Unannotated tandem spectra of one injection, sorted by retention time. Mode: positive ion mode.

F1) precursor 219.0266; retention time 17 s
abundant (> 20 %): 219.0278
less abundant (5–20 %): 102.0549 103.0046 104.0694 156.8839 156.9731 158.0904 158.9254 201.0739 202.0832

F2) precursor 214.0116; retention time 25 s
abundant (> 20 %): 173.9818 214.0115
less abundant (5–20 %): 109.9860 115.0842 130.0479 131.0822 132.9606 136.0594 137.0441 156.0761 167.0254 170.0074 171.0183 174.9709

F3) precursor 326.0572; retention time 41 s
abundant (> 20 %): 198.0379 326.0554
less abundant (5–20 %): 152.0627 170.0453 183.0113 186.0052 193.0613 222.9883 247.0591 257.0724 261.0290 272.0301 272.9112 299.0343

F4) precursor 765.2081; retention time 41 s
abundant (> 20 %): 231.0448 235.0219 355.0795 409.0836 613.1597 614.1625
less abundant (5–20 %): 177.0342 179.0490 362.0172 484.1211 485.1161 615.1519 616.1694 667.0685

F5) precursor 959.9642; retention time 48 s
abundant (> 20 %): 959.9608
less abundant (5–20 %): 177.0212 525.8186 539.6239 556.9812 665.7976 669.0917 719.9385 826.6359 841.2868 858.4496 870.0204 903.0471 957.9822

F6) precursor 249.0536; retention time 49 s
abundant (> 20 %): 146.0288 203.0461 249.0543
less abundant (5–20 %): 76.0379 95.0897 144.0119 162.0206 205.0590 207.0281
low abundance (≤ 5 %): 88.0411 158.9710 160.9560 174.0174 206.9815

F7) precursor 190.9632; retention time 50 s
abundant (> 20 %): 136.0624 170.0665
less abundant (5–20 %): 84.9586 109.9438 131.0071 134.0243 144.9582 150.9689 162.9672 164.9882 167.0222 167.9680 168.9467 187.9521

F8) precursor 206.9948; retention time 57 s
abundant (> 20 %): 164.9824 206.9949
less abundant (5–20 %): 107.0604 117.9851 132.9559 134.9714 135.0228 143.0040 147.0008 150.9798 159.1107 174.9850 176.9882 189.0091

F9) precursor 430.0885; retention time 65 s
abundant (> 20 %): 137.0458 232.0230 298.0457 327.0045 345.0137
less abundant (5–20 %): 133.0480 136.0614 208.9726 226.9871 250.9913 269.0894 328.0031 364.0641
low abundance (≤ 5 %): 138.0481

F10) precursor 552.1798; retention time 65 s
abundant (> 20 %): 152.0565 284.1000
less abundant (5–20 %): 137.0468 193.0058 224.0373 285.0999 329.0399 356.0835 422.1015
low abundance (≤ 5 %): 135.0303 153.0565 290.0651 311.0341

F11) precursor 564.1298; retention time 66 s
abundant (> 20 %): 137.0457 327.0040
less abundant (5–20 %): 138.0501 152.0625 208.9775 269.0872 298.0482 328.0033 330.9978 345.0122 346.0166 364.0704 430.0876 459.0442

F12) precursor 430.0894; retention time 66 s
abundant (> 20 %): 137.0458 208.9761 232.0285 298.0440 327.0040 345.0144
less abundant (5–20 %): 138.0495 218.9740 250.9921 269.0848 323.0093 325.0083 328.0016 346.0149

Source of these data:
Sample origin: Mus musculus
MS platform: maXis
Data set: CalTech murine model autism study
